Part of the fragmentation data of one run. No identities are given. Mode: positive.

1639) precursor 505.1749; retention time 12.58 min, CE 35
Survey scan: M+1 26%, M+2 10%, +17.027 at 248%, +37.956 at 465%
| Product m/z | INTENSITY |
| --- | --- |
| 175.086 | 31 |
| 247.034 | 35 |
| 301.229 | 100 |
| 324.860 | 54 |
| 470.296 | 20 |

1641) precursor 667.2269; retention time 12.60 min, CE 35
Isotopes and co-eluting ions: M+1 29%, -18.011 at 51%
| Product m/z | INTENSITY |
| --- | --- |
| 325.095 | 92 |
| 342.675 | 36 |
| 486.187 | 100 |
| 487.156 | 39 |
| 630.957 | 37 |
| 649.363 | 24 |

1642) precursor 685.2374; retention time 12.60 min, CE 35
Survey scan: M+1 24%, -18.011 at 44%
| Product m/z | INTENSITY |
| --- | --- |
| 343.045 | 32 |
| 355.027 | 100 |
| 431.125 | 91 |

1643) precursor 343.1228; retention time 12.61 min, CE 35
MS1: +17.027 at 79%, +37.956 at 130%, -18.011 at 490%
| Product m/z | INTENSITY |
| --- | --- |
| 145.025 | 31 |
| 162.960 | 44 |
| 181.046 | 25 |
| 213.209 | 12 |
| 213.822 | 20 |
| 290.049 | 18 |
| 308.118 | 15 |
| 315.356 | 43 |
| 325.317 | 100 |
| 326.178 | 19 |

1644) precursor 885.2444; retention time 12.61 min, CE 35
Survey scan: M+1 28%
| Product m/z | INTENSITY |
| --- | --- |
| 483.228 | 100 |

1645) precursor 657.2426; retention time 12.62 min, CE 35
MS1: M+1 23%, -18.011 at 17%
| Product m/z | INTENSITY |
| --- | --- |
| 290.179 | 6 |
| 296.687 | 9 |
| 314.989 | 33 |
| 486.144 | 10 |
| 494.954 | 100 |
| 559.229 | 46 |
| 599.482 | 26 |
| 603.226 | 12 |
| 638.627 | 11 |

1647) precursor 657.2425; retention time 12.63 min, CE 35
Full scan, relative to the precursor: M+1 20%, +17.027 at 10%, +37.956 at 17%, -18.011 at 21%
| Product m/z | INTENSITY |
| --- | --- |
| 314.953 | 94 |
| 404.453 | 31 |
| 417.063 | 13 |
| 486.466 | 28 |
| 494.935 | 100 |

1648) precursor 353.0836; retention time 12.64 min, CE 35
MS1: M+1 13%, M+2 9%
| Product m/z | INTENSITY |
| --- | --- |
| 147.026 | 11 |
| 214.056 | 15 |
| 232.286 | 5 |
| 281.987 | 10 |
| 335.156 | 100 |
| 336.684 | 6 |

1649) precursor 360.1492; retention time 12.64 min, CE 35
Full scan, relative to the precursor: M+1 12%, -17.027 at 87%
| Product m/z | INTENSITY |
| --- | --- |
| 145.180 | 24 |
| 195.188 | 14 |
| 223.082 | 12 |
| 247.213 | 9 |
| 271.026 | 26 |
| 289.121 | 9 |
| 300.118 | 15 |
| 323.842 | 21 |
| 325.148 | 100 |
| 341.210 | 19 |

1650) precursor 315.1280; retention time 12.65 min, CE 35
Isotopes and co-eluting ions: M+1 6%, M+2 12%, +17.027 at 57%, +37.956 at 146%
| Product m/z | INTENSITY |
| --- | --- |
| 188.951 | 25 |
| 195.122 | 28 |
| 207.101 | 18 |
| 225.173 | 37 |
| 258.883 | 35 |
| 271.070 | 83 |
| 286.342 | 57 |
| 297.226 | 80 |
| 299.207 | 35 |
| 300.325 | 100 |

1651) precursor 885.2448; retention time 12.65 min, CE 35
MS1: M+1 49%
| Product m/z | INTENSITY |
| --- | --- |
| 541.039 | 100 |
| 764.938 | 65 |

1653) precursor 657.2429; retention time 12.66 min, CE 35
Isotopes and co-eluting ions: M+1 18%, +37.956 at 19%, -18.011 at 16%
| Product m/z | INTENSITY |
| --- | --- |
| 297.227 | 11 |
| 313.841 | 4 |
| 315.036 | 100 |
| 374.884 | 4 |
| 476.997 | 4 |
| 480.771 | 8 |
| 494.916 | 54 |

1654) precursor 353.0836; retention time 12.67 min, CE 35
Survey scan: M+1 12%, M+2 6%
| Product m/z | INTENSITY |
| --- | --- |
| 107.882 | 38 |
| 175.175 | 22 |
| 207.004 | 13 |
| 223.961 | 9 |
| 231.113 | 16 |
| 232.191 | 9 |
| 273.253 | 11 |
| 307.932 | 18 |
| 334.203 | 44 |
| 335.069 | 100 |

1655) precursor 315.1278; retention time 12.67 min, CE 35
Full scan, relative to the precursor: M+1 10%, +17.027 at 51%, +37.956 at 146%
| Product m/z | INTENSITY |
| --- | --- |
| 153.010 | 22 |
| 188.862 | 8 |
| 226.073 | 8 |
| 255.237 | 19 |
| 271.239 | 37 |
| 296.355 | 53 |
| 296.983 | 100 |
| 299.009 | 37 |
| 300.119 | 78 |
| 300.925 | 13 |

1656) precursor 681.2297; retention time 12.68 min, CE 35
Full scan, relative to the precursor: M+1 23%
| Product m/z | INTENSITY |
| --- | --- |
| 324.987 | 23 |
| 369.352 | 17 |
| 428.760 | 15 |
| 518.435 | 100 |
| 519.120 | 89 |
| 524.344 | 17 |
| 543.199 | 17 |
| 543.875 | 15 |
| 545.219 | 66 |
| 560.961 | 18 |

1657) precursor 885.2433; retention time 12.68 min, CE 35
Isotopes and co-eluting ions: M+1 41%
| Product m/z | INTENSITY |
| --- | --- |
| 795.329 | 100 |

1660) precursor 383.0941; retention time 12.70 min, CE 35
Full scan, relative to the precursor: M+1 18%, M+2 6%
| Product m/z | INTENSITY |
| --- | --- |
| 161.159 | 20 |
| 195.126 | 41 |
| 201.010 | 28 |
| 221.178 | 100 |
| 255.044 | 17 |
| 262.267 | 21 |
| 282.975 | 17 |
| 323.300 | 18 |
| 337.044 | 25 |
| 365.690 | 16 |

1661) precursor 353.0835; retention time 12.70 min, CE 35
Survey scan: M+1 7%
| Product m/z | INTENSITY |
| --- | --- |
| 113.136 | 25 |
| 128.951 | 33 |
| 182.016 | 25 |
| 227.182 | 35 |
| 249.242 | 56 |
| 263.926 | 37 |
| 311.111 | 49 |
| 317.173 | 73 |
| 335.218 | 100 |
| 338.254 | 60 |

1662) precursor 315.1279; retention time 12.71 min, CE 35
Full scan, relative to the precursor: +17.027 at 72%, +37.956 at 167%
| Product m/z | INTENSITY |
| --- | --- |
| 164.081 | 4 |
| 164.829 | 14 |
| 242.976 | 7 |
| 254.260 | 3 |
| 265.703 | 3 |
| 271.115 | 5 |
| 296.989 | 100 |
| 299.342 | 5 |
| 300.136 | 30 |
| 301.231 | 3 |

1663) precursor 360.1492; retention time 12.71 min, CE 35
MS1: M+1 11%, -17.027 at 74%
| Product m/z | INTENSITY |
| --- | --- |
| 162.946 | 10 |
| 198.138 | 6 |
| 258.107 | 4 |
| 261.086 | 4 |
| 274.276 | 4 |
| 311.894 | 4 |
| 324.373 | 12 |
| 324.980 | 100 |
| 341.919 | 11 |
| 342.942 | 5 |

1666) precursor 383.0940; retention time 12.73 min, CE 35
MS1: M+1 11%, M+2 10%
| Product m/z | INTENSITY |
| --- | --- |
| 123.072 | 23 |
| 134.076 | 39 |
| 179.959 | 28 |
| 200.798 | 83 |
| 203.822 | 32 |
| 221.222 | 97 |
| 284.852 | 23 |
| 292.020 | 97 |
| 337.143 | 100 |
| 364.433 | 51 |

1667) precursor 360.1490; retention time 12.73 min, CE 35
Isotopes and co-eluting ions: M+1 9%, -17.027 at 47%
| Product m/z | INTENSITY |
| --- | --- |
| 162.885 | 8 |
| 198.023 | 3 |
| 199.866 | 2 |
| 306.094 | 2 |
| 324.839 | 100 |
| 341.889 | 8 |
| 342.801 | 10 |
| 351.249 | 3 |

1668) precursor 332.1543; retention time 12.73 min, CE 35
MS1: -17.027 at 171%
| Product m/z | INTENSITY |
| --- | --- |
| 129.037 | 6 |
| 152.937 | 73 |
| 168.949 | 5 |
| 171.071 | 6 |
| 204.056 | 7 |
| 205.047 | 5 |
| 271.966 | 6 |
| 287.246 | 5 |
| 314.322 | 100 |
| 315.044 | 34 |

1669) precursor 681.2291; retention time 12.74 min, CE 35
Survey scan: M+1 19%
| Product m/z | INTENSITY |
| --- | --- |
| 339.137 | 20 |
| 367.098 | 20 |
| 383.220 | 15 |
| 486.716 | 11 |
| 495.163 | 13 |
| 518.744 | 100 |
| 524.632 | 9 |
| 543.137 | 16 |
| 545.141 | 70 |
| 592.600 | 10 |

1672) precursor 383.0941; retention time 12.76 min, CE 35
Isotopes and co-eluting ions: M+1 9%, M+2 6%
| Product m/z | INTENSITY |
| --- | --- |
| 200.098 | 8 |
| 201.086 | 31 |
| 203.078 | 8 |
| 221.192 | 100 |
| 266.134 | 7 |
| 284.789 | 15 |
| 337.107 | 39 |
| 339.140 | 8 |
| 365.294 | 13 |
| 366.176 | 26 |

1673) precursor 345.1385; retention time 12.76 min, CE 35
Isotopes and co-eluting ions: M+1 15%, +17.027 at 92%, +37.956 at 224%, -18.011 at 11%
| Product m/z | INTENSITY |
| --- | --- |
| 110.921 | 3 |
| 146.969 | 21 |
| 165.051 | 11 |
| 183.007 | 100 |
| 273.142 | 3 |
| 282.893 | 4 |
| 284.281 | 3 |
| 309.889 | 7 |
| 326.369 | 7 |
| 327.031 | 20 |

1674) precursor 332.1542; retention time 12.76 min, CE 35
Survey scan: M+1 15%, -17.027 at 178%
| Product m/z | INTENSITY |
| --- | --- |
| 129.055 | 6 |
| 152.924 | 61 |
| 170.016 | 12 |
| 204.071 | 6 |
| 257.172 | 8 |
| 272.015 | 7 |
| 297.019 | 7 |
| 313.020 | 12 |
| 314.158 | 44 |
| 314.873 | 100 |

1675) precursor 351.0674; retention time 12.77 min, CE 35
| Product m/z | INTENSITY |
| --- | --- |
| 127.106 | 76 |
| 187.057 | 47 |
| 189.039 | 28 |
| 215.142 | 33 |
| 265.250 | 45 |
| 283.189 | 52 |
| 305.195 | 34 |
| 306.948 | 100 |
| 323.232 | 21 |
| 333.128 | 99 |

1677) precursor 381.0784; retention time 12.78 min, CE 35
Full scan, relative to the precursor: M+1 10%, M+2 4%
| Product m/z | INTENSITY |
| --- | --- |
| 201.045 | 52 |
| 204.072 | 25 |
| 218.910 | 100 |
| 235.090 | 56 |
| 265.059 | 56 |
| 277.228 | 64 |
| 291.051 | 26 |
| 321.137 | 35 |
| 362.351 | 62 |
| 363.297 | 38 |

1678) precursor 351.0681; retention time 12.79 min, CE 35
| Product m/z | INTENSITY |
| --- | --- |
| 187.111 | 26 |
| 189.109 | 25 |
| 202.072 | 30 |
| 217.063 | 33 |
| 259.219 | 31 |
| 271.112 | 30 |
| 292.163 | 31 |
| 323.049 | 28 |
| 332.196 | 60 |
| 333.209 | 100 |

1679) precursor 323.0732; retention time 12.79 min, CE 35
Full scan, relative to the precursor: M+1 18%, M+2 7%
| Product m/z | INTENSITY |
| --- | --- |
| 146.048 | 20 |
| 177.208 | 27 |
| 185.923 | 22 |
| 203.897 | 52 |
| 269.255 | 25 |
| 286.188 | 22 |
| 287.124 | 41 |
| 295.186 | 72 |
| 304.121 | 63 |
| 305.140 | 100 |

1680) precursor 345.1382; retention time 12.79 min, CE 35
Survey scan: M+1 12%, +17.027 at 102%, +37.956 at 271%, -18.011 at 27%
| Product m/z | INTENSITY |
| --- | --- |
| 127.119 | 4 |
| 147.168 | 13 |
| 163.022 | 3 |
| 164.891 | 25 |
| 183.006 | 100 |
| 238.978 | 3 |
| 255.043 | 4 |
| 260.061 | 4 |
| 317.167 | 2 |
| 327.272 | 26 |

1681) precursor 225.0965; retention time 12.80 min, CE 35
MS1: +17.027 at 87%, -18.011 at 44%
| Product m/z | INTENSITY |
| --- | --- |
| 104.989 | 22 |
| 108.926 | 11 |
| 122.967 | 10 |
| 147.049 | 22 |
| 165.038 | 21 |
| 179.051 | 13 |
| 189.086 | 10 |
| 207.072 | 100 |
| 208.059 | 54 |
| 208.994 | 53 |

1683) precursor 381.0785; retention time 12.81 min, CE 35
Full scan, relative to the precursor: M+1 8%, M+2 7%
| Product m/z | INTENSITY |
| --- | --- |
| 200.891 | 67 |
| 204.140 | 9 |
| 205.257 | 6 |
| 219.030 | 100 |
| 235.140 | 13 |
| 264.992 | 6 |
| 277.031 | 9 |
| 290.204 | 7 |
| 337.141 | 8 |
| 363.039 | 27 |

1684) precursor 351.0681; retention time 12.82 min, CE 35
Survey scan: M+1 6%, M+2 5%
| Product m/z | INTENSITY |
| --- | --- |
| 147.147 | 50 |
| 185.954 | 100 |
| 217.146 | 41 |
| 260.185 | 77 |
| 272.935 | 42 |
| 288.998 | 47 |
| 322.956 | 44 |
| 332.047 | 60 |
| 333.002 | 54 |
| 334.195 | 57 |

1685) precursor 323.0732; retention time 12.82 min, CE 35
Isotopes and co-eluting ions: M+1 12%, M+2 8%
| Product m/z | INTENSITY |
| --- | --- |
| 129.972 | 16 |
| 147.049 | 24 |
| 161.029 | 23 |
| 177.132 | 23 |
| 205.201 | 30 |
| 217.089 | 15 |
| 222.127 | 34 |
| 287.073 | 18 |
| 304.317 | 100 |
| 305.296 | 82 |

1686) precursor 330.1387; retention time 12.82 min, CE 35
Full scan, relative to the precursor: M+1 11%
| Product m/z | INTENSITY |
| --- | --- |
| 114.946 | 3 |
| 156.083 | 6 |
| 258.117 | 5 |
| 258.875 | 17 |
| 284.191 | 2 |
| 295.004 | 100 |
| 312.163 | 16 |
| 312.875 | 16 |

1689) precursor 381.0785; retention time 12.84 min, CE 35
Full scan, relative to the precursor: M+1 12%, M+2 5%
| Product m/z | INTENSITY |
| --- | --- |
| 200.986 | 100 |
| 204.022 | 17 |
| 204.999 | 5 |
| 218.999 | 50 |
| 235.121 | 12 |
| 264.947 | 5 |
| 275.089 | 3 |
| 321.164 | 6 |
| 327.000 | 3 |
| 335.306 | 4 |

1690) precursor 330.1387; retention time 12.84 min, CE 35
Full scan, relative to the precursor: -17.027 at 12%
| Product m/z | INTENSITY |
| --- | --- |
| 114.902 | 4 |
| 156.092 | 8 |
| 258.050 | 5 |
| 258.874 | 16 |
| 294.259 | 4 |
| 295.024 | 100 |
| 312.273 | 21 |
| 312.968 | 12 |

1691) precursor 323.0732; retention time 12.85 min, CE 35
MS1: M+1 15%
| Product m/z | INTENSITY |
| --- | --- |
| 133.042 | 12 |
| 161.062 | 14 |
| 186.033 | 21 |
| 218.125 | 21 |
| 249.124 | 38 |
| 270.126 | 11 |
| 287.035 | 48 |
| 294.980 | 16 |
| 304.266 | 30 |
| 305.202 | 100 |

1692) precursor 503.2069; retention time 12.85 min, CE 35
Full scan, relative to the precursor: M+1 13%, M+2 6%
| Product m/z | INTENSITY |
| --- | --- |
| 160.940 | 100 |
| 322.820 | 7 |
| 340.747 | 4 |
| 367.070 | 3 |
| 485.066 | 2 |

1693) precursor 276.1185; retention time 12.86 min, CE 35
| Product m/z | INTENSITY |
| --- | --- |
| 129.909 | 31 |
| 146.972 | 100 |
| 259.151 | 2 |

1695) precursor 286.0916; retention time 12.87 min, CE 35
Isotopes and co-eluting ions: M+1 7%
| Product m/z | INTENSITY |
| --- | --- |
| 123.925 | 100 |

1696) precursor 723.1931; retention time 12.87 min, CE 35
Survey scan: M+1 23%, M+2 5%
| Product m/z | INTENSITY |
| --- | --- |
| 336.898 | 19 |
| 438.987 | 27 |
| 440.084 | 65 |
| 440.710 | 36 |
| 458.214 | 100 |
| 500.704 | 40 |
| 577.305 | 52 |
| 580.448 | 74 |
| 704.094 | 29 |
| 704.966 | 32 |

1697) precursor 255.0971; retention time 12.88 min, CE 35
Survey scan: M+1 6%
| Product m/z | INTENSITY |
| --- | --- |
| 122.921 | 100 |

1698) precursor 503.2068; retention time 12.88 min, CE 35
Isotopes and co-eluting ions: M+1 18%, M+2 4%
| Product m/z | INTENSITY |
| --- | --- |
| 161.005 | 100 |
| 323.345 | 5 |
| 340.672 | 5 |
| 347.850 | 4 |
| 383.296 | 3 |

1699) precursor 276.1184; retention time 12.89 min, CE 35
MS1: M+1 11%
| Product m/z | INTENSITY |
| --- | --- |
| 130.014 | 32 |
| 146.979 | 100 |
| 259.083 | 2 |

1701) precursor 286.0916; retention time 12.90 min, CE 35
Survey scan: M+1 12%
| Product m/z | INTENSITY |
| --- | --- |
| 123.961 | 100 |

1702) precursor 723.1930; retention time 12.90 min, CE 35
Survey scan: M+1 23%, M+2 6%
| Product m/z | INTENSITY |
| --- | --- |
| 217.916 | 100 |
| 369.381 | 35 |
| 381.200 | 47 |
| 441.035 | 69 |
| 500.779 | 51 |
| 543.312 | 25 |

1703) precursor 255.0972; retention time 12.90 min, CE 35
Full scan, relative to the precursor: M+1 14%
| Product m/z | INTENSITY |
| --- | --- |
| 123.036 | 100 |

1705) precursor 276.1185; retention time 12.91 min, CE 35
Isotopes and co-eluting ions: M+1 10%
| Product m/z | INTENSITY |
| --- | --- |
| 130.001 | 31 |
| 146.980 | 100 |

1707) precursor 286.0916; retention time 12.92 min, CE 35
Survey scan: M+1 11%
| Product m/z | INTENSITY |
| --- | --- |
| 123.957 | 100 |

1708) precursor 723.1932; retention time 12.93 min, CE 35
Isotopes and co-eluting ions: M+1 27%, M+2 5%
| Product m/z | INTENSITY |
| --- | --- |
| 381.255 | 83 |
| 470.502 | 100 |

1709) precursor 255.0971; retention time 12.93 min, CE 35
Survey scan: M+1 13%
| Product m/z | INTENSITY |
| --- | --- |
| 122.933 | 100 |

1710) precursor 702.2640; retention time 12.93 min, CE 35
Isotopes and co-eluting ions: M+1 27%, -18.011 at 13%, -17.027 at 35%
| Product m/z | INTENSITY |
| --- | --- |
| 531.242 | 100 |
| 541.156 | 27 |

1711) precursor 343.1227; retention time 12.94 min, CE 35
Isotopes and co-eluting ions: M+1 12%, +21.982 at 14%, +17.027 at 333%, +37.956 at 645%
| Product m/z | INTENSITY |
| --- | --- |
| 170.056 | 5 |
| 179.906 | 8 |
| 180.924 | 12 |
| 248.296 | 9 |
| 271.109 | 19 |
| 276.287 | 11 |
| 297.141 | 12 |
| 306.680 | 6 |
| 314.377 | 100 |
| 324.322 | 52 |

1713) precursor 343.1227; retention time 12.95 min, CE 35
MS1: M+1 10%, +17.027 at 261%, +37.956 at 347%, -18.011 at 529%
| Product m/z | INTENSITY |
| --- | --- |
| 230.260 | 17 |
| 283.146 | 12 |
| 314.349 | 100 |
| 326.201 | 54 |
| 328.170 | 29 |

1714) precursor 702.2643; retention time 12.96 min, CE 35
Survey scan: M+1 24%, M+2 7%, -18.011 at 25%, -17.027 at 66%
| Product m/z | INTENSITY |
| --- | --- |
| 378.029 | 100 |
| 430.708 | 53 |

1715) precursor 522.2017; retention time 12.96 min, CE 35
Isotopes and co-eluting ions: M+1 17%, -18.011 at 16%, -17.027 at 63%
| Product m/z | INTENSITY |
| --- | --- |
| 289.036 | 6 |
| 306.828 | 14 |
| 324.357 | 42 |
| 324.958 | 100 |
| 342.667 | 83 |
| 450.909 | 6 |
| 485.580 | 8 |
| 486.566 | 36 |
| 504.235 | 34 |
| 505.008 | 18 |

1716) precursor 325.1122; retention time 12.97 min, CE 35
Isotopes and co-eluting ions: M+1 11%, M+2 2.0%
| Product m/z | INTENSITY |
| --- | --- |
| 144.919 | 8 |
| 162.878 | 8 |
| 163.967 | 8 |
| 268.202 | 26 |
| 269.164 | 100 |
| 270.124 | 14 |
| 272.015 | 22 |
| 288.922 | 9 |
| 289.875 | 52 |
| 308.058 | 8 |

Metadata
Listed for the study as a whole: Petroselinum crispum, blank sample
Acquired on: LTQ-FT (Thermo Fisher Scientific)
This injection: cultivar: Paramount; organism: Petroselinum crispum; tissue: shoot; treatment: greenhouse grown
Data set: LC-MS analysis of parsley
